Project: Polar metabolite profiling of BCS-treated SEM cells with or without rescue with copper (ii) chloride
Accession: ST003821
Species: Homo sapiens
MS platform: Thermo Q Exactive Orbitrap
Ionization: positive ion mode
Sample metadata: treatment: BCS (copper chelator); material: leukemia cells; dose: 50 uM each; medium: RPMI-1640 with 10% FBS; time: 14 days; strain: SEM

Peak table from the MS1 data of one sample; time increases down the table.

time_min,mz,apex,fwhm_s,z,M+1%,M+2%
5.18,171.101,8.2e4,29,-,-,-
5.18,98.077,7.0e4,12,-,-,-
5.21,176.106,2.1e5,15,-,-,-
5.21,103.054,1.7e5,20,-,-,-
5.21,380.983,1.6e5,105,-,-,-
5.21,178.118,1.4e5,20,-,-,-
5.21,186.095,1.2e5,29,-,-,-
5.21,174.107,1.0e5,19,-,-,-
5.21,152.107,1.0e5,22,-,-,-
5.21,212.101,9.9e4,20,-,-,-
5.21,178.035,7.7e4,9,-,-,-
5.21,205.191,7.4e4,38,-,-,-
5.21,198.149,7.3e4,32,-,-,-
5.23,140.079,3.2e5,19,-,-,-
5.23,153.066,2.0e5,35,-,-,-
5.23,176.107,2.0e5,7,-,-,-
5.23,382.015,1.2e5,70,-,-,-
5.23,302.989,1.1e5,87,-,-,-
5.23,112.039,1.1e5,17,-,-,-
5.23,228.243,1.1e5,15,-,-,-
5.23,166.071,1.0e5,17,-,-,-
5.23,124.063,1.0e5,25,-,-,-
5.23,172.169,8.9e4,33,-,-,-
5.25,89.071,1.9e5,10,-,-,-
5.25,304.248,1.4e5,29,-,-,-
5.25,195.076,1.3e5,28,-,-,-
5.25,381.169,1.1e5,29,-,-,-
5.25,183.101,7.5e4,15,-,-,-
5.28,89.995,5.5e5,22,-,-,-
5.28,155.081,4.9e5,35,-,-,-
5.28,122.006,1.1e5,10,-,-,-
5.28,199.116,1.0e5,23,-,-,-
5.28,90.330,7.9e4,19,-,-,-
5.28,211.169,7.3e4,9,-,-,-
5.28,184.108,6.8e4,10,-,-,-
5.30,414.058,3.4e5,48,-,-,-
5.30,137.071,2.8e5,20,-,-,-
5.30,409.938,2.1e5,64,-,-,-
5.30,418.131,2.0e5,57,-,-,-
5.30,320.999,1.1e5,71,-,-,-
5.30,238.089,1.1e5,19,-,-,-
5.30,175.116,9.5e4,12,-,-,-
5.30,172.097,8.2e4,19,-,-,-
5.30,271.095,7.8e4,16,-,-,-
5.30,123.117,7.2e4,29,-,-,-
5.30,154.045,6.6e4,9,-,-,-
5.33,201.123,1.5e5,13,-,-,-
5.33,870.940,1.2e5,31,-,-,-
5.33,239.128,8.2e4,60,-,-,-
5.33,188.092,8.1e4,28,-,-,-
5.33,188.129,7.9e4,60,-,-,-
5.33,165.091,6.9e4,10,-,-,-
5.35,380.962,4.2e5,76,-,-,-
5.35,362.972,1.9e5,58,-,-,-
5.35,381.990,1.3e5,83,-,-,-
5.35,187.053,1.0e5,26,-,-,-
5.35,253.155,9.8e4,16,-,-,-
5.38,111.055,3.3e5,16,-,-,-
5.38,414.066,1.6e5,9,-,-,-
5.38,227.184,6.7e4,12,-,-,-
5.38,187.060,6.4e4,10,-,-,-
5.40,259.092,1.4e5,12,-,-,-
5.40,90.219,1.3e5,66,-,-,-
5.40,134.081,9.1e4,22,-,-,-
5.40,156.102,8.8e4,32,-,-,-
5.42,396.978,6.0e5,76,-,-,-
5.42,87.044,9.5e4,25,-,-,-
5.45,814.970,2.6e5,66,-,-,-
5.45,144.102,2.2e5,19,-,-,-
5.45,90.218,1.7e5,74,-,-,-
5.45,103.751,1.3e5,67,-,-,-
5.45,98.984,8.6e4,26,-,-,-
5.45,177.055,7.7e4,29,-,-,-
5.47,418.008,5.8e5,83,-,-,-
5.47,103.500,4.5e5,76,-,-,-
5.47,418.117,1.7e5,10,-,-,-
5.47,212.090,9.5e4,42,-,-,-
5.47,181.122,7.3e4,10,-,-,-
5.50,159.076,2.2e5,19,-,-,-
5.50,193.090,1.5e5,19,-,-,-
5.50,230.113,9.1e4,13,-,-,-
5.50,154.086,6.8e4,17,-,-,-
5.50,280.100,6.4e4,9,-,-,-
5.50,107.070,6.4e4,10,-,-,-
5.52,198.185,9.2e4,28,-,-,-
5.52,152.128,8.6e4,17,-,-,-
5.55,163.071,2.7e5,22,-,-,-
5.55,350.985,2.5e5,61,-,-,-
5.55,140.107,1.2e5,17,-,-,-
5.55,169.061,1.2e5,23,-,-,-
5.55,280.162,1.1e5,34,-,-,-
5.57,414.049,4.9e5,35,-,-,-
5.57,90.108,4.8e5,76,-,-,-
5.57,414.978,4.0e5,55,-,-,-
5.57,413.951,4.0e5,70,-,-,-
5.57,395.993,2.0e5,7,-,-,-
5.57,233.174,1.1e5,130,-,-,-
5.57,234.144,1.0e5,23,-,-,-
5.59,397.980,1.5e5,23,-,-,-
5.59,778.964,1.3e5,44,-,-,-
5.59,175.090,1.2e5,106,-,-,-
5.59,117.070,9.9e4,73,-,-,-
5.59,103.626,6.9e4,15,-,-,-
5.62,459.974,1.1e5,44,-,-,-
5.64,535.091,5.9e5,22,1,26,-
5.64,417.996,5.5e5,76,-,-,-
5.64,103.500,5.1e5,12,-,-,-
5.64,409.944,3.2e5,19,-,-,-
5.64,418.125,2.8e5,19,-,-,-
5.64,415.971,2.4e5,52,-,-,-
5.64,346.978,2.3e5,42,-,-,-
5.64,90.217,1.1e5,96,-,-,-
5.64,293.195,8.2e4,32,-,-,-
5.67,330.007,1.1e5,35,-,-,-
5.67,180.146,8.8e4,9,-,-,-
5.67,327.077,8.3e4,26,-,-,-
5.67,81.045,6.5e4,36,-,-,-
5.69,810.003,4.4e5,32,1,25,-
5.69,392.983,2.1e5,39,-,-,-
5.69,410.993,1.4e5,19,-,-,-
5.72,103.999,7.5e4,61,-,-,-
5.72,202.493,6.5e4,9,-,-,-
5.74,414.066,2.5e5,10,-,-,-
5.74,116.143,1.0e5,80,-,-,-
5.74,316.176,8.8e4,32,-,-,-
5.76,414.058,3.8e5,9,-,-,-
5.76,183.102,1.1e5,95,-,-,-
5.79,136.076,8.8e4,19,-,-,-
5.79,127.112,6.9e4,12,-,-,-
5.81,428.020,2.2e5,45,-,-,-
5.81,309.126,2.1e5,7,-,-,-
5.81,274.092,1.3e5,7,-,-,-
5.81,170.093,8.9e4,23,-,-,-
5.81,125.096,8.5e4,10,-,-,-
5.81,362.156,8.4e4,60,-,-,-
5.84,141.066,8.2e5,7,-,-,-
5.84,403.003,2.8e5,9,-,-,-
5.84,285.071,2.6e5,9,-,-,-
5.84,199.071,2.5e5,9,-,-,-
5.84,168.065,2.2e5,7,-,-,-
5.84,271.038,2.2e5,12,-,-,-
5.84,127.050,1.9e5,15,-,-,-
5.84,287.087,1.6e5,13,-,-,-
5.84,403.117,1.2e5,20,-,-,-
5.84,381.991,1.1e5,13,-,-,-
5.84,228.232,8.6e4,79,-,-,-
5.84,171.102,7.3e4,23,-,-,-
5.86,243.050,6.3e5,69,-,-,-
5.86,454.054,4.4e5,10,-,-,-
5.86,199.983,4.1e5,10,-,-,-
5.86,153.042,3.4e5,18,-,-,-
5.86,350.002,2.9e5,18,-,-,-
5.86,631.799,2.9e5,10,-,-,-
5.86,348.993,2.7e5,23,-,-,-
5.86,178.050,2.6e5,18,-,-,-
5.86,227.055,2.3e5,13,-,-,-
5.86,492.985,1.8e5,141,-,-,-
5.86,672.828,1.7e5,9,-,-,-
5.86,140.016,1.6e5,15,-,-,-
5.86,188.092,1.6e5,28,-,-,-
5.86,106.086,1.6e5,13,-,-,-
5.86,569.171,1.5e5,99,-,-,-
5.86,199.108,1.5e5,15,-,-,-
5.86,245.065,1.3e5,32,-,-,-
5.86,870.940,1.3e5,9,-,-,-
5.86,378.101,1.1e5,7,-,-,-
5.86,107.070,9.2e4,12,-,-,-
5.86,697.015,9.2e4,13,-,-,-
5.86,361.076,7.8e4,6,-,-,-
5.86,152.082,7.7e4,19,-,-,-
5.86,140.034,7.4e4,19,-,-,-
5.89,336.023,7.5e5,40,-,-,-
5.89,280.101,2.6e5,23,-,-,-
5.89,382.999,2.4e5,20,-,-,-
5.89,185.044,2.2e5,45,-,-,-
5.89,230.066,1.6e5,10,-,-,-
5.89,90.547,1.1e5,19,-,-,-
5.89,256.093,1.1e5,22,-,-,-
5.89,320.023,1.1e5,32,-,-,-
5.89,239.128,1.0e5,72,-,-,-
5.89,760.953,8.0e4,13,-,-,-
5.89,403.303,7.6e4,15,-,-,-
5.91,353.005,2.3e5,18,-,-,-
5.91,212.103,2.0e5,18,-,-,-
5.91,132.096,1.5e5,26,-,-,-
5.91,209.092,1.5e5,18,-,-,-
5.91,157.049,1.3e5,22,-,-,-
5.91,233.085,1.2e5,15,-,-,-
5.91,283.092,1.1e5,16,-,-,-
5.91,212.164,1.1e5,72,-,-,-
5.91,413.021,9.6e4,68,-,-,-
5.91,262.092,8.7e4,35,-,-,-
5.91,153.127,8.4e4,50,-,-,-
5.93,335.015,8.1e5,38,-,-,-
5.93,158.117,7.7e5,18,1,10,-
5.93,352.017,5.8e5,37,-,-,-
5.93,157.043,5.2e5,28,-,-,-
5.93,137.071,4.0e5,16,-,-,-
5.93,178.097,1.3e5,23,-,-,-
5.93,227.103,1.2e5,26,-,-,-
